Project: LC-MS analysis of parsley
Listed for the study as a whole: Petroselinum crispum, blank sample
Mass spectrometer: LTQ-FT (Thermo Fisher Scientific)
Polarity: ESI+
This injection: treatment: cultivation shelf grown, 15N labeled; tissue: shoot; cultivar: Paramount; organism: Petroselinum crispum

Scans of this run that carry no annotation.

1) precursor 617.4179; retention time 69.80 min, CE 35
+++, > 40 %: 525.4566. ++, 10–40 %: 221.1637, 599.3746. +, ≤ 10 %: 197.1984, 207.1928, 209.0676, 223.1696, 225.1866, 233.1396, 299.1758, 364.1606, 377.2491, 391.2775, 413.2175, 419.4661, 431.4480, 459.4781, 507.4553, 511.5999, 559.4337, 563.4951, 581.5562.

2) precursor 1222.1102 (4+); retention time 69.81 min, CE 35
+++, > 40 %: 1090.1335. ++, 10–40 %: 878.2413, 890.1775, 978.1835, 990.0706. +, ≤ 10 %: 657.4067, 665.8477, 746.3008, 766.3565, 778.2260, 795.4637, 867.2528, 879.0906, 887.3617, 958.3368, 967.5032, 979.1489, 1059.7537, 1070.1660, 1091.2209, 1398.1569, 1763.9259.

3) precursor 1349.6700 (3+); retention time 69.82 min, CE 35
+++, > 40 %: 1084.3766, 1302.1577, 1625.5824, 1634.5851, 1635.5062. ++, 10–40 %: 494.9547, 605.4668, 613.2218, 740.1213, 1046.2012, 1092.2631, 1097.1780, 1258.5870, 1383.4065, 1385.3617, 1434.8718, 1483.8910, 1492.1588, 1626.5116, 1633.8162, 1757.9100. +, ≤ 10 %: 777.0341.

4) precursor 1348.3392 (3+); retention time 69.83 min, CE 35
+++, > 40 %: 1046.7498, 1141.9409, 1212.6926, 1222.6481, 1624.5221. ++, 10–40 %: 597.6575, 953.5115, 1038.4155, 1079.3495, 1139.3726, 1166.3065, 1257.1511, 1276.1658, 1287.5050, 1413.0713, 1433.6572.

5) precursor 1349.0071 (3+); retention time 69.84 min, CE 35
+++, > 40 %: 483.1067, 592.5808, 868.6464, 1083.9099, 1383.6234, 1421.2817, 1576.2744, 1634.2128, 1635.3572. ++, 10–40 %: 590.0946, 792.6150, 966.9652, 1264.2191, 1277.2224, 1387.4509, 1438.7760, 1490.5990, 1578.8641, 1618.3414, 1706.9845, 1766.2980, 1862.2029.

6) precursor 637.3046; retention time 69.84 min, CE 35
+++, > 40 %: 359.2318, 425.2596, 453.4194, 507.3170. ++, 10–40 %: 315.1870, 385.3006, 403.1899, 489.3375. +, ≤ 10 %: 191.1355, 209.0948, 211.0140, 235.0820, 239.1357, 263.0782, 297.1685, 325.2529, 413.3821, 488.3173, 506.3688, 561.3632, 618.6077, 619.4958.

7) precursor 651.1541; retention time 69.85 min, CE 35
+++, > 40 %: 271.0334, 519.1305. +, ≤ 10 %: 403.1415, 433.1204, 475.2172, 526.2892, 565.3325, 617.8610, 618.4692, 632.4996, 633.4451.

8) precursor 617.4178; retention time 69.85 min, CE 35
+++, > 40 %: 525.4677, 599.4989. ++, 10–40 %: 221.2413, 581.5361. +, ≤ 10 %: 197.1389, 207.1193, 209.1557, 223.1719, 225.1433, 233.0336, 247.2795, 299.2062, 354.2242, 364.4058, 377.3317, 387.2066, 399.4705, 495.2199, 507.4559, 511.4841, 563.6947, 598.4274.

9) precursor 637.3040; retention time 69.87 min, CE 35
+++, > 40 %: 359.1856, 425.2744, 453.3005, 507.3516. ++, 10–40 %: 315.2141, 403.3183, 489.2936, 561.3635, 619.4966. +, ≤ 10 %: 191.0973, 209.1005, 235.1367, 239.1130, 297.0683, 326.4018, 355.2119, 383.4395, 385.3089, 413.3766, 488.2378, 506.4748, 618.3149.

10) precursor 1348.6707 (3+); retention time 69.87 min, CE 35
+++, > 40 %: 759.6491, 1304.7681, 1306.5079, 1327.9191, 1489.8917, 1490.8500, 1624.8658, 1689.8746. ++, 10–40 %: 611.2358, 666.0859, 1212.8232, 1422.5001, 1818.5387. +, ≤ 10 %: 1169.2014.

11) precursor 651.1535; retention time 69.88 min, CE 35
+++, > 40 %: 271.0651, 519.2157. +, ≤ 10 %: 403.1620, 433.1909, 475.1878, 503.2674, 525.7888, 565.0223, 618.3084, 632.3444, 633.4872.

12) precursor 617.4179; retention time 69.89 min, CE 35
+++, > 40 %: 525.4477. ++, 10–40 %: 221.1634, 599.4482. +, ≤ 10 %: 197.1785, 203.0944, 207.1341, 223.0832, 225.2035, 233.1694, 299.2481, 317.2173, 359.4087, 364.3611, 391.0781, 415.4426, 417.3673, 431.4758, 441.4732, 507.3747, 511.3832, 563.4693, 581.6979.

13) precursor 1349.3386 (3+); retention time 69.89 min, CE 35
+++, > 40 %: 1074.7742, 1330.7804, 1384.1534, 1625.2230, 1634.5892. ++, 10–40 %: 776.8627, 1024.4078, 1025.8026, 1053.8944, 1277.2545, 1278.5222, 1331.3885. +, ≤ 10 %: 1245.9900.

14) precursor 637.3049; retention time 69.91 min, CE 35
+++, > 40 %: 425.3517, 507.3693. ++, 10–40 %: 315.1439, 359.1665, 453.3348. +, ≤ 10 %: 209.0750, 211.0173, 235.0465, 239.1659, 297.1409, 303.1666, 325.2452, 326.3605, 385.3067, 402.7151, 403.3735, 413.2834, 489.3558, 506.2346, 561.4578, 618.6987, 619.3900.

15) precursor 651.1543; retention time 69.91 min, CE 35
+++, > 40 %: 271.0976, 519.1512. +, ≤ 10 %: 433.2042, 475.0855, 565.0688, 632.3453, 633.2990.

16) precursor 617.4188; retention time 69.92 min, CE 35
+++, > 40 %: 525.4388. ++, 10–40 %: 581.4878, 599.6053. +, ≤ 10 %: 197.0998, 207.1620, 209.1198, 221.1025, 223.0974, 225.0011, 233.2333, 235.2732, 287.2820, 289.3148, 299.1005, 345.3123, 371.3342, 377.4081, 391.3751, 431.3500, 459.5095, 598.9045, 608.0780.

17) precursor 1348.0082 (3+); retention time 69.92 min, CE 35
+++, > 40 %: 1330.6837, 1385.3477. ++, 10–40 %: 777.5636, 959.7028, 1036.2188, 1227.9321, 1290.0756, 1386.3639, 1433.0762, 1624.6823. +, ≤ 10 %: 1384.4150, 1419.0194.

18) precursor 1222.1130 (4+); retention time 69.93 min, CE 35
+++, > 40 %: 990.0808, 1090.0447. ++, 10–40 %: 777.9520, 878.0316, 890.1580, 978.0892, 979.0449, 1091.1010, 1490.7601. +, ≤ 10 %: 414.0238, 524.6424, 551.2886, 664.2620, 766.2556, 778.6437, 858.3373, 866.6526, 991.4521, 1070.4436, 1177.9333, 1242.6851, 1897.5883.

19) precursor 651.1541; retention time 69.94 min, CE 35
+++, > 40 %: 271.0816, 519.1369. +, ≤ 10 %: 433.1677, 475.2372, 565.1350, 632.4688, 633.3538.

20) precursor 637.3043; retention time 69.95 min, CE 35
+++, > 40 %: 425.3198, 453.3408. ++, 10–40 %: 315.2399, 359.2491, 507.2620. +, ≤ 10 %: 209.0047, 235.1468, 239.0074, 297.1880, 325.2706, 326.3495, 327.2624, 383.0974, 385.3235, 403.1638, 413.2919, 488.2425, 489.3145, 506.2327, 561.3543, 618.4059, 619.4594.

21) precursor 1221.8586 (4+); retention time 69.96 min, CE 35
+++, > 40 %: 990.1647, 1090.1711. ++, 10–40 %: 778.2851, 878.2458, 890.1006, 978.1150, 978.9966, 991.0583, 1091.2068. +, ≤ 10 %: 532.1410, 651.1732, 666.3173, 758.5011, 766.0228, 766.9957, 779.1184, 858.0883, 866.3588, 942.3497, 988.7445, 1269.3676, 1674.5060.

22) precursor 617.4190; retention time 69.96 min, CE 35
+++, > 40 %: 525.5493. ++, 10–40 %: 599.4725. +, ≤ 10 %: 193.1048, 209.0607, 221.0775, 225.1547, 233.2014, 239.2448, 262.9670, 329.2111, 363.7807, 377.2419, 390.7347, 425.6636, 459.3741, 511.4743, 559.5505, 563.5386, 571.7041, 581.4555, 582.0848, 600.3063.

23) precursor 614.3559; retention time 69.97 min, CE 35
+++, > 40 %: 553.4826, 567.9584, 573.5529, 595.6203, 596.5303. ++, 10–40 %: 276.9275, 323.2930, 387.0448, 446.4350, 447.5079, 449.3828, 480.2694, 481.3513, 483.4572, 493.0396, 533.3846, 565.2465, 574.3129, 577.2661, 598.9411, 605.7763, 609.1145.

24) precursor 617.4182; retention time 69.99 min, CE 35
+++, > 40 %: 525.4426. ++, 10–40 %: 221.1880, 581.3738, 599.5302. +, ≤ 10 %: 207.0896, 209.2460, 225.2189, 247.1223, 299.3607, 364.2968, 391.4243, 413.4086, 415.2024, 431.4499, 447.3165, 459.3159, 461.4155, 511.4711, 545.4013, 563.4256, 598.5639.

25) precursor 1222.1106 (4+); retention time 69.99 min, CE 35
+++, > 40 %: 990.2499, 1090.1172. ++, 10–40 %: 778.0004, 879.2294, 890.1814, 977.8583, 1091.1631, 1107.2445. +, ≤ 10 %: 542.3063, 554.3206, 653.3048, 666.1834, 678.0531, 766.0378, 867.2068, 878.1552, 891.0850, 991.2119, 1033.7576, 1082.3379, 1130.5973, 1433.6902.

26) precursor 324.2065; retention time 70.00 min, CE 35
+++, > 40 %: 268.1860. +, ≤ 10 %: 212.1127.

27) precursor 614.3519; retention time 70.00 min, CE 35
+++, > 40 %: 479.3773, 595.6480, 596.4052. ++, 10–40 %: 198.9926, 281.0984, 293.1531, 301.2807, 333.2612, 457.1779, 461.2964, 483.7680, 516.3292, 521.2368, 524.3447, 527.0488, 554.5224, 570.7521, 577.5982, 578.2436, 579.3749, 597.2943, 605.6503.

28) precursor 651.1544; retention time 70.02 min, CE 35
+++, > 40 %: 271.0943, 519.1557. +, ≤ 10 %: 403.2459, 433.1227, 475.1797, 565.0705, 633.2697.

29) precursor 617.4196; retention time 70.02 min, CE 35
+++, > 40 %: 525.5385, 599.3155. ++, 10–40 %: 221.2441. +, ≤ 10 %: 195.1729, 197.1170, 207.1004, 223.0887, 224.9344, 233.1598, 247.1888, 364.2010, 377.0579, 411.4045, 459.2487, 463.2987, 511.4862, 563.6440, 581.6390, 589.5164, 600.2218.

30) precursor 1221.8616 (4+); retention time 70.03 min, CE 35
+++, > 40 %: 1090.1584. ++, 10–40 %: 890.1959, 978.2747, 990.1963. +, ≤ 10 %: 560.9843, 654.3070, 655.3119, 661.5658, 678.1126, 778.1054, 870.1848, 878.1448, 1091.2993, 1203.6824, 1274.6956, 1346.6211, 1773.6222, 1799.6669.

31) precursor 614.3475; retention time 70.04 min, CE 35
+++, > 40 %: 595.3745, 596.3666. ++, 10–40 %: 282.9886, 323.2446, 326.3624, 390.4031, 443.9904, 479.3387, 480.5065, 523.3209, 531.7457, 533.4574, 539.2067, 553.7695, 555.2191, 567.7946, 569.4958, 571.0356, 575.5199, 579.2388, 592.0714, 594.0807.

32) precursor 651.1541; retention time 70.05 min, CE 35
+++, > 40 %: 271.0472, 519.2238. +, ≤ 10 %: 433.2374, 475.1890, 565.1013, 632.4515, 633.5067.

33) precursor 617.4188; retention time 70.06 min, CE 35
+++, > 40 %: 525.4443, 599.4449. ++, 10–40 %: 221.1120. +, ≤ 10 %: 195.0881, 197.1743, 225.1898, 233.2495, 247.2395, 273.2767, 299.1519, 327.2552, 364.3133, 377.2438, 391.3287, 431.3163, 499.0402, 507.4993, 511.5193, 538.9536, 545.2975, 559.5080, 581.5104.

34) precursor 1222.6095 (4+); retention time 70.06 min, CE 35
+++, > 40 %: 990.2860, 1090.1136. ++, 10–40 %: 778.1345, 779.0986, 878.1425, 890.2102, 978.1523, 979.1051, 1091.1824, 1204.2557. +, ≤ 10 %: 633.9533, 703.4666, 858.3654, 866.3055, 891.1461, 991.1610, 1157.3854, 1267.8804, 1408.3573, 1491.8566, 1531.3977, 1861.0897.

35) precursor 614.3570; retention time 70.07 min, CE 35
+++, > 40 %: 595.7204. ++, 10–40 %: 259.1846, 385.2991, 410.1668, 431.1724, 469.3633, 488.3504, 538.2407, 555.4910, 557.7595, 559.1650, 567.8622, 570.7303, 579.1485, 581.2928, 583.7065, 585.7946, 590.7178, 596.7182, 597.3476, 601.5954. +, ≤ 10 %: 526.2581.

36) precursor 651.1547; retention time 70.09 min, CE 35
+++, > 40 %: 271.1424, 519.2175. +, ≤ 10 %: 433.1849, 475.2903, 501.1623, 565.1889, 618.0847, 632.5811, 633.4072.

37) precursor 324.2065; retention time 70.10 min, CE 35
+++, > 40 %: 268.1647. +, ≤ 10 %: 212.1240.

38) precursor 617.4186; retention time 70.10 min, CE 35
+++, > 40 %: 525.4720, 599.4508. ++, 10–40 %: 221.0397. +, ≤ 10 %: 197.2083, 209.2562, 225.0810, 233.2194, 235.1906, 259.2677, 287.2234, 321.3774, 323.3000, 364.2372, 373.4191, 377.3076, 431.4412, 459.2930, 507.4308, 545.3658, 573.1382, 580.8478, 581.5972.

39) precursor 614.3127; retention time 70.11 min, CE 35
+++, > 40 %: 553.4853, 569.3797, 595.4261, 596.2822. ++, 10–40 %: 242.9283, 257.3152, 312.1277, 325.1143, 347.1307, 383.3021, 417.3777, 431.8697, 491.4177, 548.3460, 558.2945, 562.2766, 567.2181, 568.4492, 570.2009, 577.4957, 585.0191, 597.2685.

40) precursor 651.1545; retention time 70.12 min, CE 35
+++, > 40 %: 271.1057, 519.1588. +, ≤ 10 %: 433.1680, 475.2487, 565.2667, 632.4563, 633.2956.

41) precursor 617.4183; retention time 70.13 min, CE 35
+++, > 40 %: 525.4981. ++, 10–40 %: 221.1761, 599.4667. +, ≤ 10 %: 208.9880, 225.1305, 233.1978, 235.2113, 247.1974, 273.0918, 355.3630, 363.4235, 364.4216, 375.2656, 391.1603, 413.5012, 459.3280, 511.4583, 549.8958, 580.9515, 581.6746, 598.7895, 600.1883.

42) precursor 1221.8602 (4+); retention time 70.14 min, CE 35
+++, > 40 %: 878.1620, 990.0779, 1090.1060. ++, 10–40 %: 778.0953, 879.0763, 890.1694, 978.0765, 979.0393, 1091.2159, 1413.8910. +, ≤ 10 %: 454.9275, 766.0698, 847.1208, 858.2811, 889.5521, 991.3291, 1069.7919, 1192.0302, 1372.0569, 1389.4501, 1490.9822, 1773.1910.

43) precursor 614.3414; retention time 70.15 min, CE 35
+++, > 40 %: 473.4561, 532.9299, 540.3644, 562.2204, 595.3303, 596.3516, 604.6408. ++, 10–40 %: 249.0629, 392.0669, 400.3402, 418.7214, 450.0806, 492.3179, 515.8651, 523.4865, 553.4478, 567.5444, 569.2325, 578.3757, 586.6469, 597.1541, 605.3564.

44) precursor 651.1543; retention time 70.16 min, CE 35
+++, > 40 %: 271.0353, 519.2070. +, ≤ 10 %: 433.2054, 475.2759, 565.1801, 633.3091.

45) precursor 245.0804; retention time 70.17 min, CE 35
+++, > 40 %: 188.9807. +, ≤ 10 %: 207.0048, 227.0655.

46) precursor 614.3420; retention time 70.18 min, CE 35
+++, > 40 %: 595.4559, 596.3721, 597.3152. ++, 10–40 %: 267.2354, 367.2040, 439.4144, 442.6613, 478.1625, 480.3495, 497.3359, 513.3832, 514.4377, 516.6606, 531.2344, 539.2967, 546.7653, 555.2892, 560.1422, 567.7733, 568.6605, 578.3821, 579.2172.

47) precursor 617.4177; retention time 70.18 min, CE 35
+++, > 40 %: 525.5102. ++, 10–40 %: 221.2082, 581.3882, 598.9622, 599.5726. +, ≤ 10 %: 197.1972, 209.1666, 223.0658, 225.1241, 233.0873, 247.2885, 299.2424, 311.0181, 377.3353, 391.3687, 431.4221, 459.4250, 511.4978, 524.7859, 545.1589, 571.2915, 601.2686.

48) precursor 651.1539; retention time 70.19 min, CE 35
+++, > 40 %: 271.1038, 519.1645. +, ≤ 10 %: 433.2354, 475.2313, 501.2493, 565.1350, 618.3461, 632.3454, 633.3939.

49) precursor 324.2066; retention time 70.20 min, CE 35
+++, > 40 %: 268.1527. +, ≤ 10 %: 212.1382.

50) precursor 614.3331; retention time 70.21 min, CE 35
+++, > 40 %: 595.3508, 596.2705. ++, 10–40 %: 270.9943, 333.2227, 349.4283, 385.3777, 407.4919, 409.2305, 425.1721, 439.2991, 453.3459, 479.1014, 494.4009, 497.5770, 532.7261, 552.7524, 567.5930, 578.4072, 579.2142, 584.3369, 586.9063, 597.6265.

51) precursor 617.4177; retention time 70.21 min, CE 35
+++, > 40 %: 525.4731. ++, 10–40 %: 599.4117. +, ≤ 10 %: 207.1539, 209.2670, 221.1120, 233.1379, 287.3176, 299.3085, 364.1360, 365.1720, 390.1845, 391.4052, 425.3932, 431.3329, 433.4371, 459.2589, 511.3975, 543.4100, 563.4832, 571.2706, 581.6099, 585.2499.

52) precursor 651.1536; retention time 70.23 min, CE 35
+++, > 40 %: 271.0886, 519.2275. +, ≤ 10 %: 403.3242, 433.1930, 475.2515, 501.2335, 565.2243, 632.4161, 633.3741.

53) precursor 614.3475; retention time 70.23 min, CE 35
+++, > 40 %: 595.4529, 596.3499. ++, 10–40 %: 265.1814, 299.3032, 369.3459, 381.3608, 413.4305, 417.4744, 419.3062, 450.1299, 511.6924, 514.1782, 515.2106, 528.4730, 553.5236, 554.3436, 565.6761, 567.8766, 572.5110, 587.5237, 599.5253, 605.1417.

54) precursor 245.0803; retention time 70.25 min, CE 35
+++, > 40 %: 189.0065. +, ≤ 10 %: 207.0769, 227.0470.

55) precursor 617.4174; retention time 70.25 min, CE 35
+++, > 40 %: 525.5360, 599.3732. ++, 10–40 %: 221.2244. +, ≤ 10 %: 181.0150, 197.1770, 209.1432, 233.1399, 235.2523, 249.3044, 299.0359, 313.0659, 377.3868, 415.2962, 431.5192, 459.4591, 481.3976, 511.5143, 559.4637, 563.3447, 573.5741, 581.5500, 600.2923.

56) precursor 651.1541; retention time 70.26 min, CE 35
+++, > 40 %: 271.0734, 519.1617. +, ≤ 10 %: 433.1246, 475.1331, 565.2139, 618.2556, 632.4496, 633.4619.

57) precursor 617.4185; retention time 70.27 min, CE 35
+++, > 40 %: 525.3976. ++, 10–40 %: 599.5519. +, ≤ 10 %: 203.2045, 209.1926, 221.1937, 223.1061, 225.2185, 233.1554, 235.1855, 299.3035, 339.3024, 364.2486, 395.0572, 425.2533, 431.4261, 441.4467, 507.5134, 511.3714, 559.4950, 563.4639, 581.6596, 598.8001.

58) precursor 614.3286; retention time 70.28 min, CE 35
+++, > 40 %: 595.4724, 596.4200. ++, 10–40 %: 483.4877, 494.1275, 527.1465, 530.2936, 553.5278, 555.5159, 568.1195, 579.2028, 583.6927, 592.7324, 597.2051, 604.5703, 605.4027. +, ≤ 10 %: 413.1297, 439.6618, 466.3007, 498.1064, 532.4417, 543.1465, 570.3864.

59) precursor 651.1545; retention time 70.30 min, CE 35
+++, > 40 %: 271.0591, 519.1704. +, ≤ 10 %: 433.1171, 475.2375, 501.1823, 565.2126, 632.8767, 633.6022.

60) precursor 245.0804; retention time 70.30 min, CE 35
+++, > 40 %: 189.0032. +, ≤ 10 %: 207.0485, 227.0652.

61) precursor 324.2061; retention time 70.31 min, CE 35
+++, > 40 %: 268.1721. +, ≤ 10 %: 212.1401.

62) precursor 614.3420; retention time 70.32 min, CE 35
+++, > 40 %: 595.4925, 596.4128. ++, 10–40 %: 262.0618, 278.2660, 287.0622, 311.3608, 349.2340, 389.4380, 403.3466, 407.4203, 423.4870, 461.4089, 479.2067, 517.5448, 532.3101, 539.3101, 568.0948, 578.0885, 582.9924, 597.0882, 597.7121, 604.6053.

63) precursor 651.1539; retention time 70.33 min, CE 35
+++, > 40 %: 271.0403, 519.2526. +, ≤ 10 %: 403.1225, 433.1420, 475.2581, 565.1486, 618.4418, 632.4030, 633.3587.
